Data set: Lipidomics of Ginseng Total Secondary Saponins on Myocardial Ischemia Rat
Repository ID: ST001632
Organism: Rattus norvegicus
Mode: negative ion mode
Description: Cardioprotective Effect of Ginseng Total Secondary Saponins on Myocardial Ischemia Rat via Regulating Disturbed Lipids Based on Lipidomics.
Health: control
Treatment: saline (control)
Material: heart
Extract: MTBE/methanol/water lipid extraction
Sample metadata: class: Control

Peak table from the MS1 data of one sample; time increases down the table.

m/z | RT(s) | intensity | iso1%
441.766 | 719 | 9.4e3 | -
782.498 | 719 | 5.7e3 | -
870.468 | 719 | 4.5e3 | -
849.501 | 719 | 3.3e3 | -
868.531 | 721 | 1.2e4 | 44
824.523 | 721 | 5.0e3 | -
667.442 | 722 | 9.3e3 | 37
986.534 | 722 | 7.0e3 | -
850.780 | 722 | 4.4e3 | 52
850.853 | 722 | 3.3e3 | -
850.258 | 722 | 2.8e3 | 152
850.921 | 722 | 2.3e3 | -
820.491 | 722 | 1.7e3 | -
840.531 | 723 | 1.2e4 | 39
790.539 | 723 | 1.0e4 | 58
867.550 | 723 | 1.0e4 | 43
934.521 | 723 | 7.5e3 | -
850.789 | 723 | 5.6e3 | -
851.672 | 723 | 5.4e3 | -
851.462 | 723 | 5.0e3 | -
716.523 | 723 | 4.9e3 | -
850.771 | 723 | 4.6e3 | 66
851.428 | 723 | 4.3e3 | -
851.410 | 723 | 3.8e3 | -
851.689 | 723 | 3.8e3 | -
850.833 | 723 | 3.6e3 | 91
850.814 | 723 | 3.5e3 | 76
851.383 | 723 | 3.5e3 | 83
850.246 | 723 | 3.5e3 | 152
850.292 | 723 | 3.3e3 | 80
850.868 | 723 | 3.2e3 | -
850.301 | 723 | 3.2e3 | 143
851.709 | 723 | 3.2e3 | -
850.841 | 723 | 3.1e3 | 107
850.895 | 723 | 3.0e3 | 110
850.912 | 723 | 3.0e3 | 137
851.743 | 723 | 2.8e3 | -
850.972 | 723 | 2.7e3 | 97
850.945 | 723 | 2.6e3 | 87
850.128 | 723 | 2.4e3 | -
851.172 | 723 | 2.3e3 | 166
850.187 | 723 | 2.2e3 | -
850.226 | 723 | 2.1e3 | -
850.115 | 723 | 2.0e3 | -
851.231 | 723 | 1.9e3 | 156
850.168 | 724 | 2.5e3 | -
827.699 | 725 | 3.4e3 | -
827.774 | 725 | 1.7e3 | -
850.053 | 725 | 1.5e3 | -
766.539 | 726 | 1.5e4 | 48
816.531 | 726 | 1.2e4 | -
910.522 | 726 | 8.8e3 | 61
827.599 | 726 | 8.6e3 | 24
843.550 | 726 | 7.1e3 | -
962.536 | 726 | 6.7e3 | -
826.291 | 726 | 5.7e3 | 84
808.513 | 726 | 5.4e3 | -
826.308 | 726 | 4.1e3 | 85
826.786 | 726 | 4.0e3 | 68
742.539 | 726 | 4.0e3 | -
826.275 | 726 | 3.7e3 | 133
826.836 | 726 | 3.4e3 | -
828.538 | 726 | 3.1e3 | -
826.177 | 726 | 3.1e3 | -
826.852 | 726 | 2.9e3 | -
826.886 | 726 | 2.8e3 | 92
826.144 | 726 | 2.5e3 | -
827.741 | 726 | 2.3e3 | -
867.516 | 727 | 1.0e4 | -
813.489 | 727 | 6.7e3 | -
812.524 | 727 | 4.5e3 | 64
712.492 | 728 | 1.5e4 | 34
879.514 | 728 | 9.9e3 | -
825.500 | 728 | 1.9e3 | -
867.550 | 729 | 7.1e3 | -
902.591 | 729 | 6.2e3 | -
425.285 | 730 | 1.5e4 | -
838.560 | 730 | 1.1e4 | 60
687.544 | 730 | 8.1e3 | -
850.458 | 730 | 6.5e3 | -
851.601 | 730 | 5.7e3 | -
851.610 | 730 | 5.7e3 | -
851.636 | 730 | 5.2e3 | -
738.468 | 730 | 5.1e3 | -
838.538 | 731 | 1.3e4 | 63
713.474 | 731 | 1.3e4 | -
856.510 | 731 | 7.4e3 | -
806.533 | 731 | 3.2e3 | -
417.264 | 732 | 1.2e4 | -
906.615 | 732 | 1.2e4 | -
944.562 | 732 | 5.2e3 | -
763.441 | 732 | 1.8e3 | -
751.530 | 733 | 1.3e4 | -
814.560 | 734 | 1.2e4 | -
886.594 | 734 | 7.2e3 | -
920.564 | 734 | 6.6e3 | -
762.463 | 734 | 3.7e3 | -
903.594 | 734 | 3.5e3 | -
827.367 | 735 | 2.4e3 | -
747.271 | 736 | 8.6e3 | 204
747.258 | 736 | 7.8e3 | 85
747.224 | 736 | 6.5e3 | 116
763.472 | 736 | 6.4e3 | -
747.870 | 736 | 4.8e3 | 128
748.345 | 736 | 4.3e3 | 104
747.164 | 736 | 3.9e3 | -
748.541 | 737 | 1.5e4 | -
748.435 | 737 | 8.8e3 | -
747.743 | 737 | 8.3e3 | 46
747.736 | 737 | 6.9e3 | 56
747.250 | 737 | 6.8e3 | 91
747.277 | 737 | 6.7e3 | 76
747.924 | 737 | 5.9e3 | 121
747.244 | 737 | 5.7e3 | 108
747.264 | 737 | 5.6e3 | 118
747.176 | 737 | 5.2e3 | 69
747.092 | 737 | 5.2e3 | -
747.830 | 737 | 5.2e3 | -
748.696 | 737 | 4.6e3 | -
747.156 | 737 | 4.5e3 | -
747.858 | 737 | 4.0e3 | 91
747.007 | 737 | 3.8e3 | -
748.294 | 737 | 3.7e3 | -
748.814 | 737 | 3.3e3 | -
746.949 | 737 | 3.0e3 | -
413.285 | 738 | 1.3e4 | 42
826.283 | 738 | 3.5e3 | -
747.197 | 739 | 5.4e3 | -
828.545 | 739 | 5.3e3 | -
747.844 | 739 | 5.0e3 | 86
747.068 | 739 | 3.8e3 | -
748.068 | 739 | 2.9e3 | -
826.774 | 739 | 2.8e3 | -
747.985 | 739 | 4.4e3 | -
747.878 | 739 | 4.2e3 | -
748.126 | 739 | 2.8e3 | -
748.080 | 739 | 2.6e3 | -
426.287 | 740 | 1.1e4 | -
803.589 | 740 | 6.0e3 | -
864.576 | 740 | 5.5e3 | -
748.028 | 740 | 4.2e3 | -
828.847 | 740 | 2.3e3 | -
742.538 | 741 | 1.1e4 | 44
802.246 | 741 | 3.5e3 | -
803.696 | 741 | 2.8e3 | -
886.519 | 742 | 3.5e3 | -
748.321 | 742 | 2.5e3 | -
829.618 | 743 | 5.7e3 | -
761.581 | 744 | 1.1e4 | -
414.292 | 744 | 9.7e3 | -
797.533 | 745 | 6.1e3 | -
828.351 | 745 | 2.7e3 | 103
864.487 | 746 | 1.1e4 | -
765.483 | 746 | 3.0e3 | -
801.507 | 747 | 8.9e3 | -
832.510 | 748 | 1.4e4 | 58
850.559 | 748 | 1.1e4 | 45
824.501 | 748 | 2.1e3 | -
749.536 | 749 | 6.1e3 | -
773.512 | 749 | 4.1e3 | -
879.512 | 749 | 3.8e3 | -
740.623 | 749 | 3.8e3 | -
880.571 | 749 | 2.7e3 | -
866.591 | 750 | 1.2e4 | -
439.301 | 750 | 7.6e3 | -
713.473 | 750 | 7.2e3 | 73
761.532 | 751 | 1.0e4 | 32
764.470 | 751 | 3.8e3 | -
838.595 | 752 | 1.4e4 | -
788.580 | 752 | 1.4e4 | 46
904.606 | 752 | 1.0e4 | -
884.562 | 752 | 6.0e3 | -
843.581 | 754 | 1.4e4 | -
934.646 | 754 | 1.3e4 | -
863.564 | 754 | 1.0e4 | -
862.560 | 754 | 5.6e3 | -
750.544 | 755 | 1.2e4 | -
805.549 | 755 | 6.7e3 | -
402.292 | 756 | 1.4e4 | 25
805.690 | 756 | 2.6e3 | -
440.303 | 757 | 4.0e3 | -
844.561 | 758 | 1.2e4 | -
794.570 | 758 | 1.1e4 | 72
744.554 | 758 | 8.1e3 | -
855.465 | 758 | 5.7e3 | -
855.476 | 758 | 5.7e3 | -
854.877 | 758 | 5.3e3 | 81
855.431 | 758 | 4.9e3 | -
790.615 | 758 | 4.5e3 | 66
854.901 | 758 | 4.3e3 | 90
854.839 | 758 | 4.3e3 | -
854.999 | 758 | 4.2e3 | 150
854.813 | 759 | 6.0e3 | -
854.337 | 759 | 4.8e3 | 134
855.061 | 759 | 4.7e3 | 83
854.910 | 759 | 4.5e3 | 78
854.937 | 759 | 4.4e3 | 119
854.323 | 759 | 4.4e3 | 137
854.276 | 759 | 4.3e3 | 149
854.298 | 759 | 4.0e3 | 143
